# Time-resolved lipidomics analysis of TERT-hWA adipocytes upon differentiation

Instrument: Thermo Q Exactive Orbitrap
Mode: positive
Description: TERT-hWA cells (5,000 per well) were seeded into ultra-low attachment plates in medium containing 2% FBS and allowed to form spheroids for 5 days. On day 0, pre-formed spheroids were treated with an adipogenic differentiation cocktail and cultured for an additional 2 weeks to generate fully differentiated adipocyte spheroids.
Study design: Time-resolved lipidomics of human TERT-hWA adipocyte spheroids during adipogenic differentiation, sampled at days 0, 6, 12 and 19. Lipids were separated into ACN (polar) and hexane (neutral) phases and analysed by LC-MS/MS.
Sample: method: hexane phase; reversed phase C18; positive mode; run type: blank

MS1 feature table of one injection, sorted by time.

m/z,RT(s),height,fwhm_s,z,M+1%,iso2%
292.7908,86,2.7e4,75,-,-,-
390.2493,86,2.6e4,43,-,-,-
285.1851,86,2.5e4,19,-,-,-
285.9642,86,2.0e4,56,-,-,-
275.8584,86,1.7e4,62,-,-,-
310.2380,86,1.6e4,11,-,-,-
388.2123,89,1.9e5,14,-,-,-
378.3008,89,1.5e5,8,-,-,-
350.2692,89,1.4e5,13,-,-,-
308.2224,89,1.1e5,13,-,-,-
364.2850,89,1.0e5,8,-,-,-
299.1619,89,6.4e4,8,-,-,-
273.8614,89,5.3e4,78,-,-,-
302.1540,89,3.7e4,11,-,-,-
337.2367,89,3.6e4,19,-,-,-
293.2110,89,3.5e4,51,-,-,-
286.9490,89,2.1e4,72,-,-,-
390.3224,89,2.0e4,19,-,-,-
324.8085,89,2.0e4,27,-,-,-
374.7661,89,1.9e4,73,-,-,-
274.8084,89,1.8e4,13,-,-,-
587.3668,89,1.5e4,24,-,-,-
337.2011,92,1.3e5,11,-,-,-
290.2845,92,6.8e4,13,-,-,-
366.2642,92,6.3e4,14,-,-,-
398.2543,92,2.6e4,24,-,-,-
258.2431,92,2.0e4,51,-,-,-
281.2112,92,1.8e4,16,-,-,-
283.8400,92,1.6e4,32,-,-,-
354.2279,94,1.2e5,11,-,-,-
265.2166,94,1.0e5,13,-,-,-
310.2744,94,7.5e4,8,-,-,-
286.2743,94,5.3e4,29,-,-,-
340.2849,94,4.1e4,19,-,-,-
428.3015,94,2.8e4,35,-,-,-
356.9477,94,2.7e4,137,-,-,-
287.2006,94,2.5e4,116,-,-,-
326.8232,94,2.4e4,67,-,-,-
307.1904,94,2.3e4,27,-,-,-
352.7843,94,1.8e4,40,-,-,-
251.2006,97,1.1e5,13,-,-,-
344.1859,97,1.1e5,8,-,-,-
330.1702,97,9.9e4,11,-,-,-
378.3216,97,5.6e4,19,-,-,-
289.1776,97,5.1e4,11,-,-,-
368.3164,97,4.4e4,19,-,-,-
348.1404,97,2.5e4,126,-,-,-
328.8200,97,2.0e4,78,-,-,-
256.0931,97,1.7e4,56,-,-,-
256.0871,97,1.7e4,27,-,-,-
351.0998,100,1.1e5,11,-,-,-
551.3957,100,6.6e4,11,-,-,-
390.2854,100,2.5e4,32,-,-,-
507.3698,102,1.5e5,13,2,44,-
529.3829,102,9.5e4,13,2,50,-
400.3065,102,1.7e4,16,-,-,-
436.4006,102,1.3e4,16,-,-,-
485.3566,105,2.0e5,16,2,52,-
269.2111,105,9.6e4,13,-,-,-
952.6794,105,3.5e4,11,-,-,-
426.3067,105,2.9e4,13,-,-,-
315.2726,105,1.8e4,29,-,-,-
492.3172,108,1.0e5,11,-,-,-
368.2928,108,9.2e4,13,-,-,-
262.8882,108,7.5e4,191,-,-,-
340.2614,108,6.3e4,11,-,-,-
908.6523,108,6.1e4,13,1,44,-
464.2860,108,5.6e4,11,-,-,-
289.2165,108,3.3e4,16,-,-,-
332.2584,108,2.5e4,13,-,-,-
414.2855,108,1.5e4,22,-,-,-
864.6261,110,1.3e5,16,1,40,-
352.2485,110,1.3e5,11,-,-,-
265.1438,110,1.2e5,11,-,-,-
310.2016,110,9.4e4,11,-,-,-
338.2329,110,5.8e4,13,-,-,-
746.5266,110,5.4e4,13,-,-,-
380.2798,110,5.1e4,16,-,-,-
430.3170,110,3.5e4,24,-,-,-
339.2532,110,3.2e4,24,-,-,-
268.8646,110,2.9e4,148,-,-,-
302.2693,110,2.7e4,75,-,-,-
354.2642,110,2.7e4,83,-,-,-
404.8203,110,2.6e4,159,-,-,-
251.8794,110,2.3e4,54,-,-,-
396.8079,110,1.9e4,27,-,-,-
421.3181,110,1.8e4,24,-,-,-
392.7959,110,1.6e4,24,-,-,-
365.8157,110,1.6e4,30,-,-,-
281.1730,113,8.7e4,11,-,-,-
276.2172,113,6.5e4,11,-,-,-
702.5003,113,6.3e4,16,-,-,-
336.8517,113,3.6e4,190,-,-,-
321.2423,113,3.4e4,35,-,-,-
270.8617,113,2.8e4,67,-,-,-
374.3267,113,2.4e4,70,-,-,-
366.8075,113,2.1e4,16,-,-,-
318.2431,116,1.3e5,14,-,-,-
658.4744,116,9.1e4,16,1,30,-
397.3040,116,6.5e4,14,-,-,-
532.3853,116,2.1e4,16,-,-,-
386.2905,118,1.5e5,14,-,-,-
614.4480,118,1.4e5,16,1,34,-
275.2373,118,4.7e4,16,-,-,-
488.3587,118,3.6e4,19,-,-,-
810.5581,118,3.1e4,11,-,-,-
372.3108,118,2.8e4,62,-,-,-
396.3325,118,2.7e4,14,-,-,-
335.2790,118,1.4e4,19,-,-,-
570.4220,121,1.7e5,16,1,34,-
766.5315,121,5.1e4,16,1,56,-
277.2162,121,4.9e4,16,-,-,-
338.3056,121,4.5e4,14,-,-,-
444.3322,121,3.8e4,22,-,-,-
257.1901,121,3.1e4,11,-,-,-
411.0941,121,2.8e4,24,-,-,-
324.2015,121,2.0e4,14,-,-,-
414.1834,124,1.9e5,556,1,27,-
322.2953,124,1.1e5,38,1,17,-
722.5054,124,9.2e4,14,1,39,-
400.3063,124,3.9e4,24,-,-,-
310.2378,124,3.7e4,16,-,-,-
309.2834,124,2.8e4,65,-,-,-
394.2592,124,2.5e4,27,-,-,-
476.3073,124,2.4e4,11,-,-,-
323.0556,124,1.8e4,59,-,-,-
350.2539,124,1.5e4,14,-,-,-
678.4791,127,1.6e5,13,1,47,-
406.1387,127,2.7e4,27,-,-,-
434.1701,129,1.5e5,27,1,34,18
264.2535,129,9.3e4,35,-,-,-
389.1120,129,9.0e4,30,1,29,25
374.2900,129,7.7e4,16,-,-,-
466.3744,129,6.5e4,19,-,-,-
284.2221,129,4.5e4,16,-,-,-
253.2161,129,3.2e4,49,-,-,-
352.8246,129,2.8e4,196,-,-,-
298.2742,129,2.3e4,22,-,-,-
560.3798,129,1.9e4,11,-,-,-
412.3063,129,1.7e4,24,-,-,-
422.3479,132,1.5e5,16,1,28,-
374.2692,132,1.3e5,8,-,-,-
340.2484,132,1.2e5,11,-,-,-
329.2110,132,1.0e5,8,-,-,-
261.2426,132,8.7e4,19,-,-,-
278.2692,132,5.2e4,46,-,-,-
267.1597,132,4.5e4,24,-,-,-
293.1745,132,3.9e4,24,-,-,-
297.0826,132,2.7e4,19,-,-,-
328.2848,132,2.7e4,231,-,-,-
516.3539,132,2.4e4,11,-,-,-
282.1914,132,2.2e4,59,-,-,-
408.3323,132,2.2e4,40,-,-,-
542.4267,132,2.0e4,14,-,-,-
278.8936,135,8.7e4,218,-,-,-
314.3054,135,7.2e4,24,-,-,-
376.2849,135,3.4e4,16,-,-,-
296.8628,135,2.7e4,137,-,-,-
498.4006,135,2.4e4,40,-,-,-
354.8217,135,2.0e4,94,-,-,-
454.3283,135,1.6e4,27,-,-,-
371.3161,135,1.4e4,22,-,-,-
425.2149,137,2.0e5,13,-,-,-
378.3215,137,1.9e5,19,1,24,-
350.2904,137,8.0e4,16,-,-,-
420.2598,137,3.9e4,11,-,-,-
284.8377,137,3.1e4,190,-,-,-
355.2455,137,2.7e4,14,-,-,-
352.3213,137,2.3e4,13,-,-,-
286.8340,137,2.2e4,121,-,-,-
310.8512,137,2.0e4,118,-,-,-
565.3540,137,2.0e4,57,-,-,-
350.2176,137,1.7e4,43,-,-,-
299.2582,137,1.6e4,24,-,-,-
362.8660,140,4.5e4,150,-,-,-
485.3576,140,3.3e4,11,-,-,-
473.3454,140,2.8e4,13,-,-,-
530.4056,143,1.3e5,14,1,25,-
429.3190,143,7.5e4,14,-,-,-
628.4634,143,7.4e4,11,-,-,-
323.2216,143,6.7e4,19,-,-,-
407.3364,143,5.1e4,14,-,-,-
507.3299,143,3.3e4,13,-,-,-
463.3433,143,3.2e4,11,-,-,-
410.3480,143,2.6e4,32,-,-,-
300.8223,143,2.5e4,132,-,-,-
454.3743,143,2.4e4,27,-,-,-
629.3703,143,2.4e4,153,-,-,-
378.9297,143,2.4e4,169,-,-,-
323.1900,143,2.3e4,164,-,-,-
370.3318,143,2.3e4,113,-,-,-
348.8775,143,1.7e4,54,-,-,-
584.4376,145,1.3e5,14,-,-,-
378.2853,145,1.1e5,16,-,-,-
306.8519,145,6.5e4,312,-,-,-
463.3033,145,4.6e4,11,-,-,-
307.1904,145,3.7e4,24,-,-,-
406.3168,145,3.1e4,14,-,-,-
283.8903,145,1.6e4,19,-,-,-
394.8108,145,1.5e4,32,-,-,-
